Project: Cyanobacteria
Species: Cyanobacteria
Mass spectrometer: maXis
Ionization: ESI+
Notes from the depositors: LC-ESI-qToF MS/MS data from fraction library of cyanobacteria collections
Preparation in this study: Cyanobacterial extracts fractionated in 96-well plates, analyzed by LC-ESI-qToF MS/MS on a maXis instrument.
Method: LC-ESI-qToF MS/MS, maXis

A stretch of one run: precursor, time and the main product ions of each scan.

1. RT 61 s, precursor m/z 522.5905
masses = [108.079,204.983,253.888,268.956,270.314,271.319,272.330,320.966,388.958,390.868,441.296,442.310,456.842,466.529,479.742,483.267,493.745,496.327,497.289,520.321,520.580,522.597];
heights = [1,1,1,1,3,1,1,1,1,1,1,1,1,1,1,1,1,1,1,2,2,100];

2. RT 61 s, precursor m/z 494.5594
masses = [129.987,158.965,202.993,226.952,242.285,243.297,270.984,271.320,288.927,321.044,356.916,357.091,362.924,377.952,457.745,467.316,472.775,488.870,492.293,492.547,492.799,494.567];
heights = [1,2,1,12,2,2,1,2,2,1,1,1,3,1,2,1,1,1,3,1,2,100];

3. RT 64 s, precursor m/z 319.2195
masses = [116.052,116.971,120.979,134.953,142.121,149.097,159.007,162.973,163.976,164.968,180.984,181.010,185.976,198.992,203.094,240.149,240.987,241.987,242.978,259.001,317.203,319.221];
heights = [8,8,6,5,6,6,9,100,6,6,31,6,7,7,9,7,46,12,6,7,7,53];

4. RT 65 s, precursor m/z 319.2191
masses = [146.003,162.974,163.980,180.984,181.992,207.108,240.988,241.990,242.984,259.000,263.904,319.223];
heights = [7,100,9,27,4,4,68,4,8,7,4,34];

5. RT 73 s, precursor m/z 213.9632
masses = [90.988,93.956,97.993,99.001,103.073,107.001,108.002,116.007,120.005,136.896,137.001,137.033,137.075,138.000,139.845,146.007,147.003,155.037,157.011,166.040,177.003,189.042];
heights = [7,6,26,7,6,32,10,17,8,8,94,8,8,33,9,100,11,7,8,7,9,9];

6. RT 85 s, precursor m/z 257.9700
masses = [100.006,101.004,107.085,131.934,134.957,135.928,135.955,149.944,150.953,154.047,178.947,179.013,179.952,180.942,195.987,196.955,197.978,198.953,205.008,217.028,219.100,219.932];
heights = [7,5,6,7,42,5,9,6,6,5,100,7,8,14,5,21,5,10,6,8,7,6];

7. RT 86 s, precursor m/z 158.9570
masses = [97.995,99.077,101.005,106.999,107.996,108.995,116.004,116.979,117.004,123.988,124.972,125.010,128.011,134.979,136.867,137.002,138.003,138.999,140.012,141.001,146.007,147.004];
heights = [44,6,6,100,24,9,36,7,14,7,7,7,7,6,7,41,15,8,7,9,18,8];

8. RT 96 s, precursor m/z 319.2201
masses = [137.005,146.167,162.973,163.974,164.972,180.986,183.064,238.140,240.988,242.989,244.974,248.082,317.111,317.239,319.224];
heights = [5,4,100,8,10,25,5,4,59,8,5,4,4,5,37];

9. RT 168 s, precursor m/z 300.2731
masses = [140.144,157.011,163.030,170.099,171.123,177.021,177.912,180.039,186.104,197.064,199.061,218.986,219.139,222.122,227.103,238.149,240.985,249.177,260.125,261.127,275.064,283.215];
heights = [100,50,41,47,42,46,44,47,48,43,53,44,43,46,44,44,78,42,51,42,45,43];

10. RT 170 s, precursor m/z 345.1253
masses = [125.024,126.036,129.018,138.039,142.064,178.053,233.136,248.147,249.148,264.169,265.141,265.172,281.149,286.045,328.215,329.179,345.130];
heights = [8,4,4,13,4,5,4,100,17,4,11,5,4,4,4,4,10];

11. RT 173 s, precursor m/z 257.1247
masses = [120.053,133.089,177.091,178.944,179.108,179.970,184.115,185.080,185.108,186.116,196.954,210.090,226.133,227.157,228.090,229.099,229.132,239.122,240.100,241.094,242.106,255.119];
heights = [27,27,38,100,30,27,40,30,38,36,31,45,40,34,60,54,63,47,31,42,70,42];

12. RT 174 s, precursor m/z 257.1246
masses = [106.067,134.957,160.081,171.059,178.945,179.106,185.067,191.112,199.096,210.069,213.104,214.106,218.100,221.099,223.068,227.094,229.099,229.133,240.100,242.103,255.189,257.128];
heights = [8,7,7,10,10,17,14,7,7,7,14,8,7,8,9,7,9,21,9,21,10,100];

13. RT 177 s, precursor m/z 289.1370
masses = [109.068,137.091,142.026,149.096,159.113,172.938,200.037,209.069,209.138,212.108,214.060,215.980,219.036,224.110,225.116,235.124,239.072,243.052,248.101,273.180,287.124,289.141];
heights = [3,3,3,3,3,3,3,3,3,3,3,3,3,3,4,3,3,3,3,4,7,100];

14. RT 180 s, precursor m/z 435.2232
masses = [149.027,161.059,176.080,187.074,193.084,193.111,203.103,214.128,216.094,240.986,241.098,244.099,249.122,259.125,282.087,311.196,319.193,373.193,374.219,419.238,433.220,433.279];
heights = [83,95,92,98,88,92,92,82,85,88,92,87,90,87,82,88,88,90,82,83,98,100];

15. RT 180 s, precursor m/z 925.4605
masses = [167.065,191.076,229.925,245.124,261.111,261.150,279.123,289.147,326.138,357.203,385.163,408.140,419.248,429.184,499.234,677.976,747.434,789.987,922.011,923.014,923.469,925.474];
heights = [13,12,11,13,13,11,13,12,13,12,12,11,11,11,12,19,11,15,100,54,13,45];

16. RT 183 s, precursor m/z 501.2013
masses = [238.127,246.133,247.130,254.120,264.141,265.146,266.143,282.154,344.100,361.123,379.138,483.197,484.201,485.197,486.198,499.193,501.209];
heights = [11,5,4,5,35,12,5,4,8,7,8,100,42,17,5,8,36];

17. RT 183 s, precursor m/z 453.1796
masses = [121.103,163.113,167.090,184.119,249.140,250.036,263.157,278.102,308.213,311.146,319.195,319.244,336.204,341.217,354.210,387.252,391.247,435.230,436.224,451.215,451.248,453.185];
heights = [16,11,20,13,11,10,33,13,15,12,17,13,36,26,21,11,10,27,13,16,10,100];

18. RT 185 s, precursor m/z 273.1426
masses = [130.037,144.093,145.038,162.063,165.124,174.102,185.139,195.095,211.130,215.071,228.067,233.115,234.116,250.102,251.121,254.129,256.138,257.107,271.086,271.118,271.156,273.146];
heights = [4,5,7,5,8,3,4,4,4,3,4,18,7,4,4,6,3,4,3,5,4,100];

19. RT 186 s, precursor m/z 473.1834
masses = [144.081,159.088,161.998,177.045,198.091,210.903,215.150,230.097,231.137,250.123,259.136,261.149,291.127,338.096,347.110,348.111,373.196,398.153,409.196,428.043,455.180,471.226];
heights = [26,26,32,25,28,27,28,24,25,43,36,30,24,26,44,27,27,26,100,24,33,29];

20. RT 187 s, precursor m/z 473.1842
masses = [106.072,106.982,131.088,135.011,145.101,151.974,161.031,162.127,167.003,207.030,211.062,228.139,243.030,245.085,247.274,298.168,328.078,336.079,400.189,409.193,410.192,473.189];
heights = [5,5,5,5,6,5,5,6,6,6,6,5,5,9,6,5,5,5,5,17,8,100];

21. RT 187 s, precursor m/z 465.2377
masses = [125.030,138.037,177.071,195.116,206.095,221.117,246.129,248.147,249.149,250.148,263.164,264.156,280.123,331.151,345.127,346.141,463.229,465.237];
heights = [6,10,5,5,5,4,5,100,16,6,5,7,4,7,11,5,11,8];

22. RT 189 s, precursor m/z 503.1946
masses = [123.083,132.044,145.100,163.112,181.120,182.123,209.141,230.146,264.142,278.148,285.134,288.099,302.109,379.137,386.201,387.201,403.241,439.201,469.213,483.191,501.204,503.199];
heights = [5,5,6,5,6,5,4,4,9,5,4,7,5,7,20,11,5,12,5,7,7,100];

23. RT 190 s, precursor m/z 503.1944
masses = [155.203,217.175,223.066,238.129,245.163,246.130,282.151,283.088,287.097,307.098,325.202,361.126,380.269,383.114,386.196,387.135,439.203,440.205,442.222,466.194,501.201,501.251];
heights = [37,42,45,47,36,46,38,36,42,38,64,38,41,57,39,36,100,39,47,58,75,50];

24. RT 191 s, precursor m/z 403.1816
masses = [120.083,121.101,122.109,160.086,163.028,176.056,177.056,194.061,203.103,230.089,231.104,243.096,248.111,264.084,265.102,319.107,351.192,353.189,385.175,386.178,401.240,403.186];
heights = [4,4,4,5,7,6,6,6,4,4,4,6,9,6,4,5,6,5,39,4,6,100];

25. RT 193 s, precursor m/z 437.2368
masses = [100.043,144.062,145.072,149.139,190.124,191.122,197.098,206.096,215.086,244.174,246.131,254.130,261.140,263.158,296.132,323.144,336.199,403.238,417.203,435.215,435.279,437.243];
heights = [20,11,17,11,18,11,23,13,15,20,12,11,20,49,30,11,17,11,14,74,16,100];

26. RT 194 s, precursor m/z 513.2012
masses = [138.021,224.110,246.129,247.136,254.122,263.154,264.141,265.143,273.147,275.159,282.152,291.152,292.153,294.175,373.124,383.218,391.136,415.237,495.195,496.193,510.215,513.206];
heights = [17,18,10,12,40,15,26,10,10,17,9,11,9,11,20,9,21,11,18,11,10,100];

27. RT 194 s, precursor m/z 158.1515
masses = [97.994,99.990,102.091,106.999,117.002,117.066,128.072,137.000,142.071,146.013,158.154];
heights = [8,8,21,15,14,6,7,8,6,10,100];

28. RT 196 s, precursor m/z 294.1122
masses = [125.029,126.033,138.040,142.132,160.132,160.953,161.097,161.141,164.055,165.075,171.113,180.081,183.151,185.144,218.144,229.125,232.124,250.125,251.132,259.086,279.159,294.115];
heights = [14,8,13,8,28,9,13,9,8,8,11,10,8,9,8,12,8,62,8,9,10,100];

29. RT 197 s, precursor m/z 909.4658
masses = [161.056,189.086,233.112,245.113,246.120,261.111,329.168,357.208,389.190,455.206,456.203,457.197,458.195,459.234,460.206,463.230,465.276,473.188,474.195,906.448,907.466,909.478];
heights = [5,9,4,7,4,4,5,4,7,5,9,16,6,6,6,19,4,25,5,7,61,100];

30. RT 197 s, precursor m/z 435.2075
masses = [118.001,137.035,153.046,160.086,163.112,167.088,182.100,201.057,206.100,246.130,248.146,252.080,259.126,276.088,292.101,316.201,415.206,416.187,417.202,418.206,433.197,435.212];
heights = [13,22,14,13,38,13,14,16,17,12,18,14,13,17,18,13,22,19,47,26,58,100];

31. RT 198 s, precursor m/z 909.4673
masses = [161.057,163.075,177.087,189.088,233.112,245.118,271.125,275.125,277.143,289.140,291.120,293.129,311.125,329.169,359.191,377.195,389.194,439.218,457.207,577.300,907.466,909.478];
heights = [10,8,7,11,6,8,6,6,8,7,8,7,7,7,9,7,8,7,7,10,39,100];

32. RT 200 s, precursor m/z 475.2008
masses = [107.055,112.025,161.092,161.998,177.119,195.052,201.052,244.170,258.091,294.098,294.140,317.136,326.170,333.172,342.152,343.143,360.154,395.172,441.196,441.229,459.211,475.205];
heights = [8,8,13,11,9,8,8,8,10,10,10,10,9,8,9,8,8,9,10,9,13,100];

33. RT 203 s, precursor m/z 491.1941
masses = [124.021,164.102,246.132,248.146,249.148,264.151,270.129,271.133,272.131,292.119,293.124,345.127,367.112,368.116,407.200,408.199,419.172,431.220,489.182,489.240,489.274,491.201];
heights = [1,1,2,25,7,1,18,3,2,3,1,4,4,2,4,1,1,2,2,2,2,100];

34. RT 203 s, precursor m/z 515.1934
masses = [125.123,141.096,147.080,157.100,159.120,197.095,205.085,210.973,233.154,248.142,270.131,271.135,284.214,285.158,301.176,337.164,354.211,359.105,368.229,409.194,471.187,513.189];
heights = [18,22,36,20,19,20,20,19,24,41,100,26,23,21,19,20,21,21,22,23,20,40];

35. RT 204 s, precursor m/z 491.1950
masses = [164.104,246.132,248.146,249.152,263.162,270.129,271.132,272.125,280.118,291.124,292.119,309.149,345.125,350.086,367.110,407.198,431.222,432.223,489.187,489.236,489.278,491.202];
heights = [2,2,10,1,1,9,2,1,2,1,2,1,1,1,4,1,2,1,1,1,1,100];

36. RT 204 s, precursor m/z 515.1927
masses = [131.049,173.090,219.148,230.100,241.162,242.153,270.128,271.125,279.040,322.193,323.172,360.181,385.233,423.255,469.215,483.248,485.298,491.160,501.197,512.318,513.188,515.199];
heights = [11,9,9,11,9,10,10,15,9,9,8,9,9,8,9,8,8,9,8,9,20,100];

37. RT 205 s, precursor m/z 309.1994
masses = [85.884,109.064,121.110,147.020,152.947,157.118,167.065,174.133,177.016,177.061,180.082,180.112,237.072,239.047,245.054,248.151,253.168,266.094,275.160,284.079,307.182,309.203];
heights = [9,9,8,12,10,11,10,9,8,8,8,9,8,8,9,8,8,11,9,8,19,100];

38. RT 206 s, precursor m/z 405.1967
masses = [131.090,140.018,140.057,168.061,193.120,215.118,219.139,247.093,257.116,261.147,268.133,273.147,295.158,340.123,353.207,363.175,365.129,372.230,373.239,387.186,389.250,405.202];
heights = [9,7,6,8,7,7,6,7,7,6,9,7,6,6,12,10,13,13,8,18,7,100];

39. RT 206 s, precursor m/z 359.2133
masses = [125.098,128.063,132.995,147.095,171.012,177.169,179.109,194.122,197.133,207.134,209.083,213.082,226.090,257.043,263.183,275.200,277.221,281.095,281.990,316.091,317.137,357.198];
heights = [51,57,54,49,59,54,96,53,49,53,49,51,49,51,55,76,53,66,52,62,67,100];

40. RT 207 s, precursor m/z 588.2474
masses = [125.027,131.088,138.037,143.077,167.063,194.099,196.124,220.113,248.146,263.161,264.141,280.126,333.123,372.221,385.234,417.204,419.207,434.204,435.214,455.209,555.296,588.254];
heights = [15,10,20,10,10,15,10,16,14,20,16,16,10,12,21,16,10,76,20,11,13,100];

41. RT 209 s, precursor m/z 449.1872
masses = [151.051,192.081,217.119,246.132,248.146,261.142,263.123,264.087,264.146,275.115,276.085,292.082,294.097,310.107,317.170,417.204,430.525,431.182,432.184,433.180,435.213,449.192];
heights = [21,15,23,29,48,15,13,19,16,28,21,25,31,16,14,96,17,100,75,13,67,81];

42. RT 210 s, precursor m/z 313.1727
masses = [109.107,123.079,133.101,135.119,149.105,175.114,177.089,187.083,187.113,195.033,203.086,211.108,221.138,230.115,234.950,235.130,235.161,248.016,275.097,296.212,297.189,311.187];
heights = [60,71,100,70,74,73,64,62,62,61,69,92,71,62,82,61,69,73,69,62,92,62];

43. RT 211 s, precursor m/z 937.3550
masses = [109.066,111.076,177.087,209.118,227.064,246.124,288.102,297.100,306.226,317.047,328.266,409.187,421.167,437.204,471.175,471.255,472.177,473.173,489.177,490.184,513.160,714.131];
heights = [9,13,13,9,9,10,9,9,9,9,10,9,9,9,100,11,13,16,14,15,9,9];

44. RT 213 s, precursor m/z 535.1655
masses = [95.055,136.123,142.081,149.099,246.139,248.139,262.154,266.130,290.119,408.228,422.715,439.191,453.161,454.160,455.169,471.174,472.179,473.177,533.174,533.206,533.302,535.173];
heights = [11,13,11,15,12,18,12,11,13,11,15,24,22,12,12,83,27,38,14,15,16,100];

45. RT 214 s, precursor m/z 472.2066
masses = [111.041,169.101,177.119,182.048,188.099,192.089,211.082,217.154,221.150,229.135,242.149,248.143,250.143,270.181,352.191,361.242,391.139,407.212,433.214,437.782,454.144,469.292];
heights = [29,29,41,38,31,34,29,31,32,35,29,29,29,100,36,37,30,78,32,38,32,37];

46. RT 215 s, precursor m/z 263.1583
masses = [115.040,119.088,122.074,131.081,144.987,150.040,151.011,203.137,215.141,220.115,223.938,226.965,233.147,237.080,237.112,240.039,241.124,245.115,247.249,248.117,261.130,263.161];
heights = [12,11,9,9,12,11,13,10,11,19,9,12,9,10,10,10,13,12,9,16,20,100];

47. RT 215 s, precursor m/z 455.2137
masses = [138.038,151.058,153.976,168.049,248.145,249.146,250.071,261.142,266.106,278.100,293.113,294.100,295.103,417.202,418.205,419.201,435.213,436.218,437.215,452.229,453.224,455.217];
heights = [10,8,10,8,50,10,8,8,8,12,34,29,12,79,21,12,50,16,8,16,100,16];

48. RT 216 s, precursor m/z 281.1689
masses = [109.032,121.062,121.113,122.065,139.037,149.024,165.086,166.096,181.081,181.098,194.124,195.100,203.103,207.098,235.130,236.133,238.905,240.195,263.161,264.171,265.179,281.171];
heights = [9,54,8,22,7,16,8,30,10,11,10,10,9,11,43,10,7,21,41,9,8,100];

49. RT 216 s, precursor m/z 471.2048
masses = [135.117,145.083,182.158,185.998,197.970,201.069,204.140,210.993,229.065,240.211,242.155,245.088,248.147,256.214,284.858,327.135,364.203,407.212,408.211,455.239,469.216,471.209];
heights = [4,3,5,3,4,4,7,4,5,4,5,3,10,4,5,3,3,6,5,5,3,100];

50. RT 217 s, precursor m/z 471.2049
masses = [95.049,117.073,131.071,132.044,132.092,143.069,147.017,163.107,175.019,182.151,183.155,219.089,242.155,248.143,272.124,284.207,304.160,345.130,373.176,392.226,393.275,407.210];
heights = [28,25,25,31,30,25,27,24,24,39,24,24,37,100,28,28,23,28,30,24,25,61];

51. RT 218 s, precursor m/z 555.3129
masses = [167.042,181.052,193.053,199.065,211.065,212.070,215.063,229.073,247.085,257.104,279.126,280.123,281.172,294.215,295.100,297.137,298.139,315.149,316.155,383.174,442.226,451.238];
heights = [11,16,12,18,90,15,10,100,27,13,84,13,13,12,12,58,10,34,10,10,12,9];

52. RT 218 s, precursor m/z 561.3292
masses = [187.073,188.077,190.103,191.108,207.177,217.035,217.078,229.082,281.169,285.142,286.152,301.137,303.154,304.159,327.152,347.144,361.371,389.161,429.209,481.181,545.243,559.323];
heights = [7,7,7,6,6,5,13,38,7,21,8,6,100,28,9,6,6,8,6,7,8,6];

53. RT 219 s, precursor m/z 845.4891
masses = [177.091,189.089,190.087,205.085,207.099,245.116,261.146,277.146,286.145,303.158,305.173,359.193,402.230,411.248,429.253,435.184,445.246,555.319,583.320,584.326,843.494,845.502];
heights = [20,25,18,21,24,22,18,23,18,24,23,22,18,24,18,23,21,18,27,21,29,100];

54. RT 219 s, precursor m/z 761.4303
masses = [116.993,203.114,232.118,257.145,259.135,329.178,340.197,363.201,371.213,397.235,413.231,427.273,431.243,476.223,478.282,493.302,497.279,501.223,502.223,503.221,503.285,537.282];
heights = [16,19,17,29,23,20,16,16,17,34,26,18,27,19,21,18,20,100,48,29,18,16];

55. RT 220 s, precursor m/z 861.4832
masses = [109.036,152.069,161.058,189.088,215.103,219.094,245.117,263.123,275.159,277.141,305.173,318.175,345.203,355.204,361.202,501.218,502.230,513.214,605.309,629.352,859.478,861.495];
heights = [13,17,12,22,15,13,16,15,17,36,18,13,16,14,15,42,19,15,16,15,40,100];

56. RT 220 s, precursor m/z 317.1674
masses = [125.103,143.085,161.101,162.973,163.977,165.056,169.013,189.128,199.143,211.063,219.145,239.160,240.165,240.990,241.125,244.045,247.093,301.219,315.099,315.151,315.191,315.224];
heights = [10,11,14,46,11,11,11,11,11,17,11,100,15,15,11,11,10,13,15,10,23,34];

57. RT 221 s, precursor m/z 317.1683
masses = [129.068,129.090,153.093,157.111,171.117,180.993,185.128,191.136,199.162,215.147,229.147,239.161,240.170,240.990,279.123,281.132,281.198,297.133,315.102,315.195,315.229,317.170];
heights = [8,9,9,11,12,9,9,14,9,10,9,100,15,15,10,9,11,12,12,19,22,40];

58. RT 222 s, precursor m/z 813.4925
masses = [197.046,211.065,212.069,215.061,223.063,229.075,247.083,261.115,279.126,280.131,297.138,298.142,313.133,315.144,383.175,423.167,451.236,452.237,519.298,555.321,556.321,557.324];
heights = [10,97,12,9,11,40,8,18,100,8,76,12,10,18,20,8,31,13,15,47,21,11];

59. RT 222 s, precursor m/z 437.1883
masses = [78.907,121.099,166.028,167.106,180.069,191.144,211.060,213.114,223.170,244.120,278.110,296.113,357.206,361.250,367.153,388.180,417.199,419.219,434.222,434.283,435.210,437.191];
heights = [7,13,7,8,7,7,8,9,8,8,12,9,10,11,10,7,23,11,11,10,13,100];

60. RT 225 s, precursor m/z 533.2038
masses = [192.006,231.192,235.188,237.115,242.151,247.105,248.150,264.170,270.184,288.103,289.104,293.086,293.871,345.208,379.245,406.677,417.194,435.176,439.203,448.218,530.236,531.186];
heights = [88,34,37,33,68,35,59,31,31,100,49,34,33,33,34,38,54,38,56,33,38,39];

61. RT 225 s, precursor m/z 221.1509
masses = [95.084,111.081,123.032,123.081,124.085,133.101,137.103,141.072,151.075,152.083,161.133,162.974,163.112,165.090,173.096,174.062,179.061,197.131,201.168,203.147,219.139,221.155];
heights = [5,8,5,5,5,10,5,7,13,5,19,9,5,9,5,6,7,5,6,6,9,100];

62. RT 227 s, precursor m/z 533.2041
masses = [119.086,127.115,147.083,163.109,179.000,197.095,220.068,220.113,234.056,242.156,248.146,261.131,288.102,317.130,401.191,423.517,439.203,464.176,516.272,531.178,531.291,533.212];
heights = [3,2,2,2,2,2,2,2,2,3,2,2,7,3,2,2,2,2,2,2,3,100];

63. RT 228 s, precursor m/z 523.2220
masses = [125.026,150.035,158.095,172.067,189.133,190.072,206.095,209.052,235.097,246.129,246.176,248.147,384.131,390.149,433.198,443.172,451.212,452.206,476.156,510.733,521.186,521.231];
heights = [24,19,15,15,14,16,20,16,17,100,15,25,21,24,22,14,29,21,15,16,26,45];
